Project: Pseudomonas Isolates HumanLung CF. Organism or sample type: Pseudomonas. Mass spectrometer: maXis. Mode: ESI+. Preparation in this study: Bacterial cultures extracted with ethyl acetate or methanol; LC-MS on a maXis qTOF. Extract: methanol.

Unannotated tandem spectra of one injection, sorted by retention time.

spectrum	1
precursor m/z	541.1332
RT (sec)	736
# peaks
135.0018/544
147.0648/816
162.0476/505
168.0520/486
224.0824/495
265.9642/689
270.9767/660
283.0485/1000
300.0590/631
301.0611/670
336.9142/515
338.2083/505
372.9301/486
413.1088/495
418.0330/583
426.9734/476
473.8651/505
495.5524/573
507.3195/495
513.3201/524
524.8072/583
539.3120/748

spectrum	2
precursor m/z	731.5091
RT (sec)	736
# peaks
439.2011/20
495.2635/71
496.2721/20
551.3262/34
663.4504/75
664.4556/31
685.4315/93
686.4380/1000
687.4409/557
688.4457/107
689.4536/22
727.4594/49
728.4651/31
729.4702/21

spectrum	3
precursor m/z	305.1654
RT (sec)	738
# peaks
100.0724/228
129.0483/228
149.0201/253
177.1112/348
180.1001/266
229.8611/266
235.7874/240
237.9617/297
285.1803/335
291.7600/304
303.1405/437
303.1625/1000

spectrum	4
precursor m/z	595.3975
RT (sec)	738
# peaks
90.9737/470
101.0341/421
111.9523/412
158.9646/431
189.0854/500
197.9702/402
200.1037/470
221.0835/539
226.9502/510
227.8984/421
282.2912/490
311.2821/500
498.9378/431
525.2998/1000
525.4227/529
526.2970/833
531.4833/470
585.7084/510
592.3738/451
592.8763/490
593.3382/539
593.4337/412

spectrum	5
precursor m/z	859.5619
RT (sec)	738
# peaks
192.1540/109
194.1589/100
195.1249/109
197.0335/105
199.1294/291
201.0730/1000
203.1579/103
226.9558/157
255.2477/107
398.2728/105
459.3040/115
498.9111/100
562.4493/98
571.3890/103
654.9429/98
668.8411/107
685.4280/280
686.4399/136
687.4392/180
793.4915/159
816.5642/100
855.7339/113

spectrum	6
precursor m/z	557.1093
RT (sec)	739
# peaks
122.0923/650
129.9903/566
156.9865/626
173.0777/578
218.9220/530
226.9563/1000
261.1723/506
270.2700/530
283.2382/614
286.9405/482
339.0506/566
373.1916/494
423.2690/674
442.7025/542
447.9638/494
487.5898/482
490.1679/674
553.3835/530
554.3370/542
554.4251/819
555.3226/530
555.5822/843

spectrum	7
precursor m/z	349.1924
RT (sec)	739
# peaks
146.0956/603
160.1409/621
171.1408/845
184.8873/690
200.1685/707
218.1745/759
226.9563/862
235.2043/655
302.1318/1000
305.2108/603
334.2935/638
342.2898/621
347.0810/759
347.1218/655
347.1644/569

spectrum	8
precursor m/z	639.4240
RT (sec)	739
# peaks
97.1011/355
140.0813/383
158.9726/326
165.0158/333
214.1216/340
216.1207/319
226.9522/1000
248.2425/291
269.9985/298
283.2650/376
297.0005/305
385.2612/319
496.2749/298
502.8033/369
504.9651/298
529.3206/397
569.3160/468
623.1909/333
636.4407/482
636.6061/397
637.2821/362
637.4000/383

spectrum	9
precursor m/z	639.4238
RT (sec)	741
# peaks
121.0173/433
122.0923/442
215.1067/461
226.9547/683
227.9572/423
265.9698/471
302.9622/452
363.9266/461
435.9335/461
502.7137/423
533.3518/423
533.3840/567
557.2656/529
567.1258/481
569.3292/769
570.3181/664
592.2853/423
607.2203/433
618.3124/558
623.3991/433
637.3369/1000
637.5429/519

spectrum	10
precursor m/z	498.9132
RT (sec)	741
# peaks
46.9173/91
134.8742/114
158.9635/147
197.9422/74
202.1240/79
226.9529/1000
227.9494/79
256.9448/82
294.9388/109
295.9348/81
305.1619/82
327.1864/91
362.9267/167
363.9396/81
383.2794/105
429.2046/93
430.9088/79
435.2110/75
458.9403/75
469.2633/100
478.8374/86
497.2452/116

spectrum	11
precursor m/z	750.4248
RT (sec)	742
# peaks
198.9824/33
231.1301/34
285.8665/34
474.9384/33
495.2685/101
631.4290/39
662.1176/38
663.4536/105
683.4313/54
684.4238/36
685.4453/148
686.4366/79
693.3481/40
694.3615/50
695.3415/36
709.3809/1000
710.3844/620
711.3821/698
712.3835/202
713.4000/62
747.5284/38
747.8527/41

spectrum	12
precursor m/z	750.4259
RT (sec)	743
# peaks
226.9547/24
423.7481/22
495.2624/22
520.3635/21
613.3405/24
654.3193/21
655.3251/30
683.4277/34
685.4378/27
686.4350/29
693.3513/68
694.3433/46
695.3506/55
696.3516/27
709.3033/21
709.3803/1000
710.3827/492
711.3795/556
712.3810/203
713.3816/49

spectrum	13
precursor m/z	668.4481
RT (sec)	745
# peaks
144.0847/221
183.0898/225
198.0935/285
209.0937/362
210.1031/301
212.1202/317
231.1073/221
240.1126/1000
241.1170/763
311.2949/305
336.9800/249
338.1572/229
341.1752/233
380.1761/277
384.1371/229
385.6713/233
456.1947/253
547.3670/289
608.5746/233
621.4268/333
665.4337/293
666.4092/663

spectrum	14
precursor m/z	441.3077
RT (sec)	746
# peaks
231.0848/614
276.1191/614
294.8273/421
305.1555/421
315.0996/489
315.1526/455
316.1637/511
325.3145/466
325.9823/432
331.1905/637
337.1265/421
337.1703/409
347.1666/489
350.1686/489
371.1613/466
376.9684/432
377.0959/443
384.0557/489
399.2508/546
426.2096/546
438.2805/432
439.2287/1000

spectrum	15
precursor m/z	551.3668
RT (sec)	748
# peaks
150.0299/682
171.0654/682
207.0305/606
226.9576/606
237.1430/621
243.1247/712
270.2373/606
276.1637/591
364.3310/651
369.9124/637
375.9643/606
389.1884/591
439.1929/621
463.2273/576
481.2596/1000
482.2659/667
540.8410/727
544.4424/667
548.3028/637
548.4705/909
549.2070/1000
549.3685/985

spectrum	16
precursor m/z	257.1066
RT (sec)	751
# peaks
120.9101/319
121.0064/405
161.8627/353
173.1012/388
187.8562/319
188.0635/353
189.0936/405
196.1073/310
229.1407/405
239.1572/371
239.8747/465
240.1257/241
240.1614/345
243.0097/397
255.1142/353
255.1475/1000
